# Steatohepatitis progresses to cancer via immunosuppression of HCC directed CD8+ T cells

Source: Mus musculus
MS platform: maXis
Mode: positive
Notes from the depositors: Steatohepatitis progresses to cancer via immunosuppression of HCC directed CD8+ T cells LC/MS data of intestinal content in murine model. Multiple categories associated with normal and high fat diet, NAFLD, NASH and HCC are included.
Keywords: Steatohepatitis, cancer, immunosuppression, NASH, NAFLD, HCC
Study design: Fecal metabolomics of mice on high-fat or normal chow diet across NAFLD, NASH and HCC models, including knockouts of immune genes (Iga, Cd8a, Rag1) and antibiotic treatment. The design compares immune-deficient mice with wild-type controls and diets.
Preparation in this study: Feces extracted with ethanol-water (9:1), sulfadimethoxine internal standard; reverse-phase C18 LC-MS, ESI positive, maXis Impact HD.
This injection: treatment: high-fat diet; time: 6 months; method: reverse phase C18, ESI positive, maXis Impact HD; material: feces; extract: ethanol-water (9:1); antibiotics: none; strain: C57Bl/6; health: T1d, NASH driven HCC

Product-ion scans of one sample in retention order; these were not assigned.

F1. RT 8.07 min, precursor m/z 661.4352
<mz>121.0970 229.1535 230.1557 293.1314 313.2010 332.1617 339.2892 343.1774 351.1814 389.1883 643.3462 659.2452 661.4415</mz>
<intensity>2.7 100.0 16.7 2.1 4.6 2.9 5.6 2.2 2.9 9.7 2.3 2.1 38.0</intensity>

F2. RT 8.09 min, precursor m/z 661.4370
<mz>229.1536 230.1546 339.2941 340.2975 389.1855 661.4350</mz>
<intensity>100.0 8.3 5.2 2.2 6.0 31.6</intensity>

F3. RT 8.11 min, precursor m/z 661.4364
<mz>183.1479 229.1196 229.1530 230.1554 252.9572 317.0606 329.2355 339.2831 389.1878 522.2851 629.4357 647.2627 659.4576 661.4357</mz>
<intensity>9.0 2.4 100.0 9.4 2.2 3.1 2.4 8.8 6.6 2.2 2.2 2.9 2.2 40.1</intensity>

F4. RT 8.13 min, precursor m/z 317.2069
<mz>75.0453 171.0299 205.1237 244.1406 251.0384 255.1255 263.2362 266.9622 275.0965 284.1673 289.0972 305.1066 307.1507 317.2051</mz>
<intensity>10.6 10.6 8.5 11.9 14.0 11.9 9.8 9.8 11.1 14.0 12.8 11.1 9.4 100.0</intensity>

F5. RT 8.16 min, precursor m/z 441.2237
<mz>98.1050 140.0726 167.0650 189.0881 195.1711 202.0396 311.1713 326.1258 340.2221 390.2854 393.2263 424.3532 438.3377 441.2202</mz>
<intensity>4.0 4.2 4.5 5.1 3.9 4.3 4.6 3.9 5.4 4.0 4.9 9.3 4.0 100.0</intensity>

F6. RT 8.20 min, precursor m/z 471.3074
<mz>75.0461 84.0792 85.1013 97.1029 98.9848 152.0370 155.0091 173.0207 229.0461 299.2914 395.2628 397.2635 469.2900 471.3097</mz>
<intensity>22.7 6.2 7.8 6.8 68.0 6.3 100.0 68.7 60.8 10.2 9.1 8.7 55.2 70.5</intensity>

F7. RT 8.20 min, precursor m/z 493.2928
<mz>163.1452 176.9945 191.0492 195.0001 251.0277 339.2890 340.2923 353.2977 399.2244 456.2976 475.2771 491.2766 491.3495 493.2907</mz>
<intensity>8.3 17.9 8.4 14.0 6.9 55.3 8.3 10.1 10.6 7.4 19.4 100.0 7.4 95.6</intensity>

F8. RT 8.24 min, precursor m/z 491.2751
<mz>155.0120 176.9930 191.0516 195.0032 248.0194 251.0292 313.2730 337.2665 339.2856 399.2253 475.2793 488.3775 489.3337 491.2729</mz>
<intensity>6.0 19.9 9.6 14.3 7.6 12.0 7.7 5.5 9.5 4.9 7.5 5.3 17.7 100.0</intensity>

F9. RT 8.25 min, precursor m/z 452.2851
<mz>95.0863 107.0861 120.0139 135.1158 138.0215 149.1290 162.0193 180.0306 257.1620 280.2986 281.3014 282.2955 310.1067 324.3454</mz>
<intensity>19.8 19.2 41.0 31.9 19.8 20.9 100.0 79.9 10.9 45.7 13.6 10.3 10.6 17.1</intensity>

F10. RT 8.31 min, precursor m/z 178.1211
<mz>116.0036 119.0463 130.9914 135.9460 151.9974 178.1197</mz>
<intensity>4.8 7.6 7.3 7.3 11.1 100.0</intensity>

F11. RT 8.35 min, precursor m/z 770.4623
<mz>137.0636 145.0611 199.0737 279.2343 308.0939 316.2660 433.3413 520.3756 521.4017 623.4090 752.4492 753.4650 767.4547 770.4619</mz>
<intensity>20.8 40.3 19.5 22.6 19.5 15.9 18.6 33.6 15.9 49.6 100.0 39.8 20.3 85.4</intensity>

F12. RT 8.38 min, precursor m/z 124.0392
<mz>80.0457 84.9587 96.0471 113.9738 124.0407</mz>
<intensity>6.4 7.3 6.7 5.6 100.0</intensity>

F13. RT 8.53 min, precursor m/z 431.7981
<mz>104.1085 134.0245 166.0510 184.0739 228.9794 291.1678 339.2217 357.2300 358.2384 366.2974 375.2355 429.2474 429.3252 431.7967</mz>
<intensity>13.0 38.3 66.1 34.4 11.6 13.4 51.7 18.0 21.4 39.9 15.3 11.8 68.8 100.0</intensity>

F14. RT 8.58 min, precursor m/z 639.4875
<mz>137.9090 313.2764 321.2087 322.2117 339.2205 340.2239 345.2433 357.2294 358.2332 359.2439 361.2187 375.2404 376.2420 639.4888</mz>
<intensity>2.2 3.5 12.4 3.6 73.7 19.9 2.7 75.0 15.8 3.7 3.1 33.0 3.4 100.0</intensity>

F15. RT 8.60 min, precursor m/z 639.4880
<mz>204.0832 300.2700 321.2085 322.2068 339.2200 340.2227 341.2142 345.2368 357.2291 358.2322 375.2410 376.2447 637.4443 639.4866</mz>
<intensity>4.3 4.3 23.7 5.6 100.0 18.1 4.7 5.4 77.1 21.1 29.7 11.0 8.0 77.7</intensity>

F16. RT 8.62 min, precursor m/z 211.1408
<mz>85.1027 110.9979 136.1103 147.0465 153.0767 167.0203 170.1125 173.1338 182.1147 188.1273 195.1693 197.1241 207.0548 209.0848</mz>
<intensity>63.9 22.7 18.6 21.7 48.5 24.7 37.1 24.7 21.7 100.0 22.7 30.9 25.8 21.7</intensity>

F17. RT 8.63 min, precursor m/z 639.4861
<mz>215.1350 313.2676 321.2098 322.2133 339.2223 340.2248 357.2309 358.2358 375.2436 376.2518 539.5105 546.8179 636.4130 639.4863</mz>
<intensity>4.8 7.2 26.9 10.0 85.0 14.4 80.0 27.3 40.2 10.7 6.4 4.8 5.1 100.0</intensity>

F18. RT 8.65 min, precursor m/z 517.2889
<mz>176.9925 184.0749 357.2911 363.6684 364.2784 366.3143 379.2550 401.1652 477.2264 514.2608 514.3397 515.2877 515.3314 517.2923</mz>
<intensity>7.8 7.8 5.3 5.4 4.9 5.4 5.8 5.9 5.1 10.0 5.4 12.2 19.0 100.0</intensity>

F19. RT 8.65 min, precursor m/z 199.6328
<mz>83.0866 132.9827 143.1068 157.9703 163.1482 178.1010</mz>
<intensity>54.5 47.7 68.2 72.7 100.0 72.7</intensity>

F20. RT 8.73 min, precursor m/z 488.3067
<mz>81.0746 132.0848 176.9898 213.1389 213.1933 235.1425 375.2449 379.2409 430.7785 445.2730 447.2729 464.8099 485.3217 485.8321</mz>
<intensity>18.1 19.2 37.8 17.1 19.2 22.3 22.8 19.2 17.6 100.0 41.5 17.6 21.2 17.6</intensity>

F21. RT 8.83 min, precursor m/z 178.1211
<mz>112.9913 119.0506 121.0676 123.0896 137.9273 159.1025 178.1207</mz>
<intensity>6.3 45.7 12.2 7.5 5.1 12.2 100.0</intensity>

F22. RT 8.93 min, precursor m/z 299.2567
<mz>81.0706 95.0870 102.0921 181.9660 233.0033 245.2276 249.1514 253.2526 265.0837 277.1302 279.1410 283.2594 292.1730 299.2594</mz>
<intensity>13.1 13.1 13.1 18.1 14.6 19.1 15.1 22.1 15.6 15.6 15.6 16.6 13.6 100.0</intensity>

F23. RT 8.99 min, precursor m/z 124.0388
<mz>80.0450 124.0382</mz>
<intensity>5.4 100.0</intensity>

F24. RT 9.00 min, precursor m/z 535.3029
<mz>104.1091 176.9932 184.0764 195.0036 211.1380 267.0634 329.7761 341.3030 461.2546 532.2748 532.3533 533.2897 533.3800 535.3017</mz>
<intensity>2.7 5.6 7.2 28.2 2.9 3.3 2.9 17.3 2.9 2.8 4.5 3.3 10.1 100.0</intensity>

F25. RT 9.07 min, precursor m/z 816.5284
<mz>163.1193 215.1385 216.1345 229.1067 234.1664 261.1314 261.1591 318.1337 364.2582 538.2897 539.3685 556.3668 603.4048 816.5331</mz>
<intensity>5.6 100.0 13.6 6.5 7.7 5.9 6.2 5.5 6.3 5.3 6.0 10.0 8.1 61.4</intensity>

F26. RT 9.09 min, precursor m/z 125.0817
<mz>83.0590 84.0441 115.9678 116.9750</mz>
<intensity>100.0 83.3 97.2 91.6</intensity>

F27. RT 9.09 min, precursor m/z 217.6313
<mz>86.9721 95.0875 131.0049 149.0125 164.1098 167.0210 177.9913 196.1138 197.1177 197.1947 206.0363 206.1230 206.1619 215.1251</mz>
<intensity>11.5 11.5 32.9 34.2 14.4 25.1 14.0 11.9 100.0 10.3 11.1 48.6 14.0 12.3</intensity>

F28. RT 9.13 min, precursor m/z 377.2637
<mz>133.1005 145.0992 251.0697 252.1199 302.9463 312.1714 315.2557 334.7284 337.2069 355.7404 361.2747 375.2666 375.7616 377.2627</mz>
<intensity>11.0 9.9 11.7 10.6 9.2 11.0 10.3 10.3 11.0 11.0 16.8 15.7 19.4 100.0</intensity>

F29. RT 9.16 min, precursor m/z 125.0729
<mz>80.0533 84.9585 106.0313 116.9813</mz>
<intensity>59.0 28.2 53.9 100.0</intensity>

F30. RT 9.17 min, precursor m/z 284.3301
<mz>149.0531 163.9888 181.1598 203.1711 254.8400 273.2518 284.3264</mz>
<intensity>12.5 11.1 8.8 13.9 10.7 5.1 100.0</intensity>

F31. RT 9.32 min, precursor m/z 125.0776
<mz>84.9590</mz>
<intensity>100.0</intensity>

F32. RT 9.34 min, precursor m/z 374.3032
<mz>79.0567 95.0867 99.0457 137.1308 147.1152 149.0003 231.0070 247.1385 288.9771 293.7550 300.0258 318.7550 329.1634 374.3003</mz>
<intensity>5.3 5.5 5.3 5.1 4.9 7.4 5.5 5.1 4.8 6.7 5.1 4.8 5.1 100.0</intensity>

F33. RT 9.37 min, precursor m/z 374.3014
<mz>93.0690 119.0851 121.0877 168.9776 169.0822 203.1713 223.1661 247.1201 280.2628 320.2105 333.1477 341.2568 358.2785 374.2990</mz>
<intensity>3.7 4.1 3.8 3.5 3.8 5.0 4.0 5.6 3.5 4.9 6.6 4.6 5.0 100.0</intensity>

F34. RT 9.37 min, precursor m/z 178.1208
<mz>119.0558 120.9601 121.0535 131.9662 133.0758 137.0795 138.0924 159.0014 178.1215</mz>
<intensity>6.4 6.4 6.4 7.2 4.3 6.1 6.9 6.9 100.0</intensity>

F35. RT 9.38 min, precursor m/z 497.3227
<mz>75.0428 98.9851 140.0705 155.0095 167.1744 173.0203 229.0465 230.0485 249.2551 267.2693 327.3239 341.3033 423.2823 497.3258</mz>
<intensity>5.8 24.8 7.1 100.0 5.3 48.2 51.0 7.0 5.0 6.1 9.1 8.8 13.7 58.2</intensity>

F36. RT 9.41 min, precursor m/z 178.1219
<mz>90.0814 93.0680 99.0060 119.0480 131.0029 140.9940 146.9707 149.0119 158.0293 167.1278 172.9394 178.1202</mz>
<intensity>8.8 5.8 9.6 16.7 5.6 8.2 5.3 24.3 6.4 7.9 10.5 100.0</intensity>

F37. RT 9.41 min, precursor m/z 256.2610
<mz>88.0768 102.0929 118.0848 125.0929 128.9572 130.1245 184.0772 205.0460 226.1345 228.2226 238.2467 243.9803 246.1638 256.2635</mz>
<intensity>6.8 4.3 2.4 2.8 3.5 3.4 2.8 3.2 3.4 2.3 4.6 2.8 4.2 100.0</intensity>

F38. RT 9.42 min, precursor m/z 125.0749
<mz>84.9607 107.0561</mz>
<intensity>77.0 100.0</intensity>

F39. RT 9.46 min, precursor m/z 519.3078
<mz>176.9923 195.0021 242.0744 251.0238 256.1237 322.2865 408.3201 427.2598 480.2758 481.2672 503.3146 517.3469 517.3947 519.3079</mz>
<intensity>11.2 15.6 5.0 9.0 4.7 6.2 5.9 12.0 8.2 6.9 7.3 4.9 8.6 100.0</intensity>

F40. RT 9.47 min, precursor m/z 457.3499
<mz>115.0350 173.0619 232.9951 253.1184 296.1140 301.2086 312.2561 325.3114 329.1941 331.2148 383.2276 455.3792 455.4413 457.3493</mz>
<intensity>8.3 5.3 5.1 6.0 5.8 4.9 6.5 6.0 4.9 7.0 5.3 5.6 5.6 100.0</intensity>

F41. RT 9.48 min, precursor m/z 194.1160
<mz>100.9384 111.0936 117.0939 131.9526 135.0256 135.0425 136.0361 139.9810 164.0919 171.0903 194.1151</mz>
<intensity>13.6 5.1 6.0 10.2 7.6 15.9 7.0 12.4 7.6 6.3 100.0</intensity>

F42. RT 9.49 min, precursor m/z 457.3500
<mz>147.1199 244.2156 271.9153 308.2758 337.2340 343.0956 347.8192 367.2017 379.6606 410.2421 437.3540 455.1800 455.2794 457.3497</mz>
<intensity>7.6 11.8 6.5 8.3 10.8 7.6 10.3 7.1 8.1 8.8 8.1 7.6 8.3 100.0</intensity>

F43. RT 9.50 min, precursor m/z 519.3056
<mz>121.1044 137.0983 195.0040 219.0444 251.0273 297.2422 389.6965 392.7078 405.2731 445.2707 516.3707 517.3218 517.3795 519.3072</mz>
<intensity>6.7 7.6 18.0 8.2 14.8 6.9 7.7 6.7 6.9 7.6 7.2 7.4 12.9 100.0</intensity>

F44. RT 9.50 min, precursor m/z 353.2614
<mz>153.0310 156.0789 174.9956 223.2018 249.1659 269.0689 299.2922 309.3040 316.1160 335.2977 336.2865 350.7644 351.2584 353.2655</mz>
<intensity>9.7 14.2 12.4 10.9 13.1 12.0 11.2 13.1 12.7 10.1 10.9 20.2 21.4 100.0</intensity>

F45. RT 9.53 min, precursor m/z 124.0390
<mz>123.0575 123.0896 123.1126 123.8576 124.0394 124.0852</mz>
<intensity>12.7 4.1 3.8 3.0 100.0 36.6</intensity>

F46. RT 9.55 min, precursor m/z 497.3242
<mz>80.9477 97.1034 98.9835 111.1188 123.1163 154.9503 155.0105 168.0385 173.0202 173.0452 174.0277 229.0457 495.3477 497.3270</mz>
<intensity>6.4 9.3 34.4 6.7 6.0 6.9 93.1 10.4 46.8 8.6 7.8 75.2 14.9 100.0</intensity>

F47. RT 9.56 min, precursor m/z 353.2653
<mz>97.0986 136.9315 149.1308 154.9292 173.1333 174.9916 200.0606 254.2404 329.2030 351.2145 351.2461 351.2735 351.7638 353.2672</mz>
<intensity>8.7 9.3 8.7 9.0 11.1 9.0 9.9 10.8 8.7 11.5 10.8 9.0 9.0 100.0</intensity>

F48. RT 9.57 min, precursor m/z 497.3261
<mz>95.0859 98.9844 155.0083 168.0358 173.0202 229.0459 325.3191 327.3269 425.3018 453.3339 478.3634 494.3646 495.3548 497.3251</mz>
<intensity>6.3 35.3 100.0 6.8 54.7 63.9 16.4 7.8 6.8 24.9 23.5 9.1 8.8 63.9</intensity>

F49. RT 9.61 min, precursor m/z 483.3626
<mz>115.0359 137.1345 154.9418 166.9976 188.0701 299.0605 337.2005 341.3062 349.2523 437.2166 480.5606 481.2823 481.3678 483.3654</mz>
<intensity>4.3 2.2 2.1 2.7 2.0 2.2 1.9 2.1 3.1 2.3 3.0 3.0 13.2 100.0</intensity>

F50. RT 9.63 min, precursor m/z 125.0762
<mz>80.0496 84.0584 102.9694 114.9701 115.9621 116.9751 118.9653</mz>
<intensity>100.0 73.8 35.7 47.6 52.4 57.1 64.3</intensity>

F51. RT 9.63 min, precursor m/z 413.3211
<mz>86.0997 150.0611 159.0663 159.1150 195.9288 213.1522 295.1902 304.2046 367.3794 373.4479 395.3488 407.3335 407.9975 413.3199</mz>
<intensity>6.7 7.5 6.7 7.1 6.5 10.5 6.9 8.9 6.9 6.7 8.7 6.5 7.3 100.0</intensity>

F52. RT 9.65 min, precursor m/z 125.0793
<mz>84.9617 107.0565</mz>
<intensity>100.0 68.0</intensity>

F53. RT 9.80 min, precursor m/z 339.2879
<mz>95.0841 128.1112 130.0464 189.2128 191.1803 207.1345 241.0752 271.0977 295.2692 322.2516 331.2122 337.1977 337.2330 339.2850</mz>
<intensity>11.8 10.8 6.0 8.1 8.3 8.6 8.6 5.8 5.5 6.5 7.8 7.3 8.8 100.0</intensity>

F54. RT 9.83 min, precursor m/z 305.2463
<mz>107.0859 119.0895 133.1028 135.1185 137.1013 175.1108 181.1197 193.1204 205.1964 221.1508 269.2388 273.2033 287.2334 305.2437</mz>
<intensity>17.9 10.4 18.5 14.1 10.8 9.8 15.3 10.8 9.4 16.3 11.2 8.8 10.8 100.0</intensity>

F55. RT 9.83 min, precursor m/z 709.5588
<mz>184.0704 281.1487 299.2518 353.2629 354.2644 355.2607 377.2569 379.2814 380.2766 381.2919 402.7696 541.3934 706.4467 707.4201</mz>
<intensity>7.4 6.9 6.0 100.0 29.1 13.9 13.0 91.8 8.3 7.4 6.1 9.8 10.1 7.4</intensity>

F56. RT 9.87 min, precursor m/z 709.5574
<mz>313.2674 349.2073 349.2626 350.2138 350.2651 351.1469 352.2624 353.2640 354.2001 354.2665 376.2751 379.2797 380.2853 411.1492</mz>
<intensity>2.4 3.3 2.4 2.6 2.3 2.3 2.6 81.3 2.4 5.9 3.3 100.0 16.5 2.1</intensity>

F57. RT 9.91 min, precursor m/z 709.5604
<mz>184.0683 185.0760 313.2648 349.2086 349.2698 350.2735 351.2719 353.2632 354.2692 379.2802 380.2848 624.3695 705.5754 706.3981</mz>
<intensity>4.0 4.7 4.7 6.2 14.9 10.1 4.8 41.2 15.5 100.0 21.2 6.1 4.4 4.1</intensity>

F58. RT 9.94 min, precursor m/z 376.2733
<mz>81.0707 95.0852 111.1184 112.0283 121.1025 136.1213 165.0419 223.0460 265.2471 321.2033 339.2253 339.2965 357.2341 376.2716</mz>
<intensity>9.3 9.1 14.3 17.9 15.9 8.8 9.6 14.6 20.1 14.8 20.1 11.0 9.9 100.0</intensity>

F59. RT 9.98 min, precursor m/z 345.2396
<mz>97.1034 163.0984 169.0872 184.1201 253.0712 260.0468 263.2341 274.1510 286.2796 325.1516 333.2190 341.7542 343.1549 343.1944</mz>
<intensity>33.7 40.0 21.2 30.0 25.0 21.2 20.0 25.0 33.7 31.2 32.5 21.2 51.2 100.0</intensity>

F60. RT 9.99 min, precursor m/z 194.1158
<mz>107.0331 109.9281 125.9645 135.0443 169.9503 170.9552 175.0281 176.9794 194.1155</mz>
<intensity>3.7 5.7 3.9 19.1 7.6 3.7 5.1 2.7 100.0</intensity>
